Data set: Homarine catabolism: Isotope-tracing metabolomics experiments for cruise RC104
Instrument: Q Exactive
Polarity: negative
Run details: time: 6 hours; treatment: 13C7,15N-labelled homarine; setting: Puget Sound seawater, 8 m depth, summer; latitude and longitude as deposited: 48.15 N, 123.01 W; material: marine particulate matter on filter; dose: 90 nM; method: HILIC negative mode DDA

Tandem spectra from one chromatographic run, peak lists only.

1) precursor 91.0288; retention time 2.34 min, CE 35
Peak         MZ           Int.
1            74.990       100
2            91.029       74
3            75.961       16
4            59.966       16
5            50.002       15
6            64.018       3

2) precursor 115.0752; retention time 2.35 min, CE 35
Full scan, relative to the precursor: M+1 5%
Peak         MZ           Int.
1            115.075      100
2            100.017      1
3            62.050       1
4            69.882       1

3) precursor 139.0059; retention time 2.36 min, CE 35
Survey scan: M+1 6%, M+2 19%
Peak         MZ           Int.
1            96.959       100
2            139.006      37

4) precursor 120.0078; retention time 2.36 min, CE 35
Peak         MZ           Int.
1            120.008      100
2            68.997       71
3            50.002       16
4            65.013       5
5            65.997       4
6            68.971       4
7            80.887       4
8            72.062       3
9            57.085       3

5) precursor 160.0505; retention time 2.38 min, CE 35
Peak         MZ           Int.
1            117.045      100
2            80.916       27
3            65.013       18
4            133.051      14
5            160.051      11
6            61.987       9
7            78.917       7
8            91.029       5
9            140.965      4
10           133.040      4
11           65.997       4
12           120.043      4
13           72.103       3
14           118.040      3

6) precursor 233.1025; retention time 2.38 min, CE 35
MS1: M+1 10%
Peak         MZ           Int.
1            83.049       100
2            81.033       19
3            145.050      7
4            233.103      6

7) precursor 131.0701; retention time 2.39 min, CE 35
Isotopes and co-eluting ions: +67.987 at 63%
Peak         MZ           Int.
1            131.070      100
2            85.065       69
3            89.013       27
4            65.013       21
5            91.029       10
6            67.029       6
7            103.075      5
8            72.105       4
9            67.927       4
10           60.992       4
11           108.139      3
12           80.037       3
13           51.909       3
14           67.891       3

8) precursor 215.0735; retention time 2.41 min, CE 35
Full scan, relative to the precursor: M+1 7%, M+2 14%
Peak         MZ           Int.
1            215.074      100
2            66.965       22
3            149.116      12
4            65.957       9
5            147.100      8
6            144.000      6
7            59.013       5
8            144.008      5
9            142.996      4
10           92.049       3
11           93.053       3
12           138.039      3
13           171.102      3
14           159.011      3
15           153.091      2
16           95.013       2
17           99.044       2
18           85.028       2

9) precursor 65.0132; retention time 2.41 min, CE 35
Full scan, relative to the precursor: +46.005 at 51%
Peak         MZ           Int.
1            65.013       100
2            64.006       3
3            64.969       1
4            63.961       1

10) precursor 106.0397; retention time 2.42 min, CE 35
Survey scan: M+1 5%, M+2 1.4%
Peak         MZ           Int.
1            106.040      100
2            65.013       15
3            64.018       12
4            66.942       1
5            67.017       1
6            66.995       1
7            72.948       1
8            58.918       1
9            69.940       1
10           72.879       1

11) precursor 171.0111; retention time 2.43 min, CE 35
Peak         MZ           Int.
1            171.011      100
2            79.956       10
3            107.049      10
4            127.075      6
5            65.013       4
6            144.056      3
7            96.959       3
8            105.045      2
9            130.040      2
10           89.013       2
11           109.065      1
12           153.102      1
13           127.112      1
14           129.045      1
15           97.028       1
16           113.019      1
17           83.049       1
18           153.091      1

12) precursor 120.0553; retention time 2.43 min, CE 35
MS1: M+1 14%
Peak         MZ           Int.
1            120.056      100
2            68.997       8
3            79.029       5
4            50.002       2
5            61.987       2
6            65.013       1
7            93.045       1
8            65.997       1

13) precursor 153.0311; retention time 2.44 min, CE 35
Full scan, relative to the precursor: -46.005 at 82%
Peak         MZ           Int.
1            78.958       100
2            125.000      72
3            153.031      20
4            81.033       18
5            109.028      17
6            109.040      13
7            96.959       12
8            83.013       10
9            80.964       8
10           109.065      7
11           82.029       5
12           111.019      4
13           125.023      3
14           67.029       3
15           79.956       3

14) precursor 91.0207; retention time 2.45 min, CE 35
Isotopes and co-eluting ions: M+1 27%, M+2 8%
Peak         MZ           Int.
1            74.989       100
2            91.021       52
3            50.002       21
4            59.966       16
5            75.961       16
6            64.018       5

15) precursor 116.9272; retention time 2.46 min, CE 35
Peak         MZ           Int.
1            116.927      100
2            99.925       19
3            90.009       1

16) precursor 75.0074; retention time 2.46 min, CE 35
Peak         MZ           Int.
1            59.966       100
2            75.007       86
3            50.331       4

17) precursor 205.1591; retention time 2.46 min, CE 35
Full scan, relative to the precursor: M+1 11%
Peak         MZ           Int.
1            205.159      100
2            56.995       7
3            166.053      5
4            59.984       1
5            96.959       1
6            79.956       1
7            161.023      1

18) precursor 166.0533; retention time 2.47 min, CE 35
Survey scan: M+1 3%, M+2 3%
Peak         MZ           Int.
1            166.053      100
2            79.956       48
3            80.964       4

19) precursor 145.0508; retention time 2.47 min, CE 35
Peak         MZ           Int.
1            118.040      100
2            145.051      43
3            100.925      16
4            99.080       13
5            77.013       12
6            64.018       9
7            141.185      9
8            68.895       9
9            68.933       8
10           65.943       7

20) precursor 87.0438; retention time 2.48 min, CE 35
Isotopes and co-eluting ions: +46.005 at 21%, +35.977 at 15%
Peak         MZ           Int.
1            87.044       100
2            67.617       4
3            67.857       3
4            54.122       3
5            54.472       3

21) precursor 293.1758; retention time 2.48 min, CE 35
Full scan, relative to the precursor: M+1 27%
Peak         MZ           Int.
1            221.154      100
2            236.105      82
3            220.146      43
4            293.178      25
5            71.013       8
6            99.008       5
7            96.959       4
8            192.115      3
9            79.956       3

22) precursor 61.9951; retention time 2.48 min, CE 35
Peak         MZ           Int.
1            61.987       100
2            61.995       48
3            60.992       1

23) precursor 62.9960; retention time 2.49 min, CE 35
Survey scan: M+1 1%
Peak         MZ           Int.
1            62.996       100

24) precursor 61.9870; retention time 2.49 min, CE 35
Peak         MZ           Int.
1            61.987       100
2            61.995       48
3            60.992       1

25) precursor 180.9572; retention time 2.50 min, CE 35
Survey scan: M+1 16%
Peak         MZ           Int.
1            74.993       100
2            140.964      44
3            158.975      15
4            80.964       6
5            180.957      4
6            78.958       4
7            137.023      4
8            96.959       3

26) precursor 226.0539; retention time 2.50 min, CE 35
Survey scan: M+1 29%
Peak         MZ           Int.
1            57.033       100
2            156.012      93
3            226.054      68
4            141.001      32
5            61.987       17
6            92.049       10
7            166.053      7
8            83.049       5
9            186.016      5
10           80.964       4
11           93.033       4
12           80.916       4
13           191.039      4
14           64.969       4

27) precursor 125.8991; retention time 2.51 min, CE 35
Peak         MZ           Int.
1            125.899      100
2            119.925      2

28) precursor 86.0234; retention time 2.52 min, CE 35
Peak         MZ           Int.
1            86.023       100
2            62.409       10
3            75.781       10
4            66.594       9
5            67.675       9
6            59.508       8
7            54.157       8

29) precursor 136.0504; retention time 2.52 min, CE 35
Peak         MZ           Int.
1            136.050      100
2            65.997       76
3            96.032       70
4            67.029       63
5            118.040      57
6            65.013       57
7            106.040      56
8            109.040      37
9            93.033       35
10           94.040       34
11           77.013       29
12           75.984       27
13           72.017       26
14           77.927       25

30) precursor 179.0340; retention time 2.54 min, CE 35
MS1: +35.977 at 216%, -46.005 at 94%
Peak         MZ           Int.
1            135.044      100
2            179.038      92
3            156.920      61
4            79.956       57
5            107.049      40
6            121.028      25
7            138.910      24
8            139.006      15
9            122.966      13
10           56.995       11
11           78.918       10
12           123.044      9
13           80.916       8
14           101.060      8
15           80.964       7
16           99.008       7
17           95.013       7
18           111.089      7

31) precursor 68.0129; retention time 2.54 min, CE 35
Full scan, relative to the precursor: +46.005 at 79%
Peak         MZ           Int.
1            68.013       100
2            50.002       37
3            65.997       2

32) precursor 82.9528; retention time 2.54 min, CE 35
Peak         MZ           Int.
1            82.953       100
2            66.958       6
3            81.033       1

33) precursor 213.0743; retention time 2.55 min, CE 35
Peak         MZ           Int.
1            213.078      100
2            64.969       21
3            149.116      12
4            63.961       10
5            147.100      7
6            142.004      4
7            141.001      4
8            93.053       3
9            92.049       3
10           136.043      3
11           157.015      2
12           156.012      2
13           137.046      2
14           65.968       1
15           148.112      1
16           146.097      1
17           66.965       1

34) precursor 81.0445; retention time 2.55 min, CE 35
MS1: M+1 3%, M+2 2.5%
Peak         MZ           Int.
1            81.045       100
2            65.013       19
3            64.018       5

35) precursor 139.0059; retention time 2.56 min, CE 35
Peak         MZ           Int.
1            96.959       100
2            139.006      36
3            115.920      3

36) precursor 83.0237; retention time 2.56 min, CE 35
Peak         MZ           Int.
1            83.024       100
2            66.958       29
3            81.033       3

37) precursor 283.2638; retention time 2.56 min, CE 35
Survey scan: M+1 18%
Peak         MZ           Int.
1            283.264      100

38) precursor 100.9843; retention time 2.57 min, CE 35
Peak         MZ           Int.
1            74.992       100
2            56.995       79
3            60.992       53
4            58.029       24
5            84.950       23
6            57.033       20
7            84.083       18
8            69.022       18
9            68.993       15

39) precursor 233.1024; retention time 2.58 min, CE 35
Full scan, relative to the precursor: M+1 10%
Peak         MZ           Int.
1            83.049       100
2            81.033       17
3            145.050      8
4            233.103      7

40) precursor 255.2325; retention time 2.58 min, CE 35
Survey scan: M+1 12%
Peak         MZ           Int.
1            255.233      100
2            167.032      1

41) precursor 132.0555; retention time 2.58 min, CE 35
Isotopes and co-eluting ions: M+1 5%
Peak         MZ           Int.
1            91.029       100
2            132.056      96
3            67.029       71
4            105.045      29
5            81.045       24
6            65.013       17
7            64.018       8
8            93.000       8
9            77.013       8
10           50.002       5
11           68.968       4
12           85.965       3
13           90.016       3
14           68.894       3

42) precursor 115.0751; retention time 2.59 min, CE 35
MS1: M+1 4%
Peak         MZ           Int.
1            115.075      100
2            97.930       16
3            73.039       7
4            71.013       5
5            71.049       5
6            77.935       4

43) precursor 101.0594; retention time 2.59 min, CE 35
Peak         MZ           Int.
1            101.060      100
2            74.993       13
3            56.995       12
4            60.992       7
5            58.029       5
6            84.950       4
7            61.987       3
8            73.028       3
9            70.076       2

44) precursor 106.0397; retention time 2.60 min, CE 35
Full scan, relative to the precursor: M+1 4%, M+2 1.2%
Peak         MZ           Int.
1            106.040      100
2            65.013       12
3            64.018       11
4            79.029       1
5            80.870       1

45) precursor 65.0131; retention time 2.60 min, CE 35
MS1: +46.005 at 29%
Peak         MZ           Int.
1            65.013       100
2            64.005       3
3            64.969       1

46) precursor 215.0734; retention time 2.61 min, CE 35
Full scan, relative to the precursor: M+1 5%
Peak         MZ           Int.
1            215.074      100
2            66.965       21
3            65.957       12
4            149.116      12
5            147.100      8
6            144.000      5
7            144.008      4
8            93.053       4
9            142.996      4
10           92.049       3
11           138.038      2
12           159.011      2
13           139.042      2
14           158.007      1
15           94.037       1
16           171.019      1
17           136.023      1

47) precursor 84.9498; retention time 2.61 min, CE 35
Peak         MZ           Int.
1            84.950       100
2            68.955       5

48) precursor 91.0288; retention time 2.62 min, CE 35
Peak         MZ           Int.
1            91.029       100
2            74.990       34
3            50.002       22
4            64.018       5
5            59.966       5
6            75.961       4
7            65.013       3
8            64.005       1

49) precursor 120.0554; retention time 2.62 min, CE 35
Peak         MZ           Int.
1            120.056      100
2            79.029       4
3            65.013       3
4            61.987       2
5            93.045       2
6            93.008       2
7            65.997       2
8            105.032      2
9            93.037       1
10           68.997       1

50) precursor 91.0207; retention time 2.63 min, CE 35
Peak         MZ           Int.
1            74.990       100
2            50.002       53
3            91.021       49
4            59.966       16
5            75.961       16
6            64.018       10
7            65.013       3

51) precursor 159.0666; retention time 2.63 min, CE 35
Peak         MZ           Int.
1            78.918       100
2            159.066      88
3            118.941      62
4            132.056      51
5            65.013       49
6            106.040      46
7            79.956       45
8            118.040      27
9            136.952      16
10           91.029       14
11           93.053       14
12           90.009       13
13           119.048      11
14           74.993       10
15           115.075      8
16           97.065       8
17           144.043      8
18           113.059      8

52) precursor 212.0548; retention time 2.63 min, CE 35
Peak         MZ           Int.
1            64.969       100
2            148.112      64
3            63.961       47
4            141.000      43
5            146.096      41
6            92.049       28
7            136.043      22
8            156.011      18
9            134.027      4
10           93.033       4

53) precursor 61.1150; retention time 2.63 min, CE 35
Peak         MZ           Int.
1            60.992       100

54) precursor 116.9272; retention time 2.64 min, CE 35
Peak         MZ           Int.
1            116.927      100
2            99.925       21
3            90.008       1
4            73.028       1

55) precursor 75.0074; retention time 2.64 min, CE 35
Peak         MZ           Int.
1            75.008       100
2            59.966       49

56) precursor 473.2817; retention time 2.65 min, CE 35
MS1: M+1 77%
Peak         MZ           Int.
1            473.283      100
2            205.159      7
3            457.252      3
4            226.935      1
5            69.020       1
6            309.319      1
7            365.701      1
8            202.845      1
9            65.988       1
10           467.092      1
11           137.113      1
12           133.046      1
13           55.036       1

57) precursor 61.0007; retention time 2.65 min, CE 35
Peak         MZ           Int.
1            60.992       100

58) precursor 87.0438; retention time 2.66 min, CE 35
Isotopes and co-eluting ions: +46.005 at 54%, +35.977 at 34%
Peak         MZ           Int.
1            87.044       100
2            56.063       4
3            70.996       4
4            66.037       4

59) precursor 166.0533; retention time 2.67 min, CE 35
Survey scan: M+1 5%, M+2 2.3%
Peak         MZ           Int.
1            166.053      100
2            79.956       49
3            80.964       3

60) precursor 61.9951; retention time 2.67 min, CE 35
Peak         MZ           Int.
1            61.987       100
2            61.995       43
3            60.992       1

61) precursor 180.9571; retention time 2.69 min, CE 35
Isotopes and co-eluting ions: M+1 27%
Peak         MZ           Int.
1            74.993       100
2            140.964      41
3            158.975      14
4            180.957      4

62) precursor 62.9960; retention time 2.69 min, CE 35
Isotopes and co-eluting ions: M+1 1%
Peak         MZ           Int.
1            62.996       100

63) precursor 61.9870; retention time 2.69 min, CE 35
Peak         MZ           Int.
1            61.987       100
2            61.995       40
3            60.992       1

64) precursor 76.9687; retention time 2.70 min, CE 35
Peak         MZ           Int.
1            76.969       100
2            59.984       4
3            59.966       3

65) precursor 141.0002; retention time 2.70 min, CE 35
Peak         MZ           Int.
1            74.993       100
2            141.001      26
3            63.961       25
4            98.955       11
5            93.033       4
6            99.055       4
7            59.013       4
8            54.084       3

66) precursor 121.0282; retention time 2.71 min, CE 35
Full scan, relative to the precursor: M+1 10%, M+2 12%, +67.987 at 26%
Peak         MZ           Int.
1            121.028      100
2            93.033       30
3            65.997       23
4            94.992       9
5            65.905       6
6            86.078       6
7            74.960       6
8            63.913       5

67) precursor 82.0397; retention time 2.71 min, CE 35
Peak         MZ           Int.
1            82.040       100
2            66.009       10
3            65.997       10
4            66.958       9
5            64.018       7
6            66.017       3
7            72.058       2
8            71.948       2
9            76.103       2

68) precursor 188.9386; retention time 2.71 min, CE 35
Peak         MZ           Int.
1            188.939      100
2            56.995       97
3            59.984       17
4            83.049       15
5            105.015      14
6            82.953       9
7            85.008       8
8            162.959      6
9            106.040      6
10           147.066      6
11           128.998      5
12           169.011      5
13           82.040       4
14           65.013       4
15           125.021      3

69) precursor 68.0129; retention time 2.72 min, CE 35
Peak         MZ           Int.
1            68.013       100
2            50.002       33
3            65.997       3

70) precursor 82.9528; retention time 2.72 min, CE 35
Peak         MZ           Int.
1            82.953       100
2            66.958       6

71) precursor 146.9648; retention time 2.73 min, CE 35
Peak         MZ           Int.
1            61.987       100
2            105.045      7
3            65.013       5
4            119.024      4

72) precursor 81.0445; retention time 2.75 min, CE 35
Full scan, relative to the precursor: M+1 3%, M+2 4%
Peak         MZ           Int.
1            81.045       100
2            65.013       19
3            64.018       5

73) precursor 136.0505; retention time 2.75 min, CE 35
Peak         MZ           Int.
1            136.051      100
2            118.040      36
3            65.997       31
4            65.013       27
5            63.961       27
6            80.964       27
7            109.040      24
8            106.040      23
9            64.969       20
10           96.032       19
11           109.848      18
12           75.070       17
13           131.883      16
14           60.065       16
15           126.068      15

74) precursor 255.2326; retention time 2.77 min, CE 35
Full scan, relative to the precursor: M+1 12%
Peak         MZ           Int.
1            255.233      100
2            167.032      1
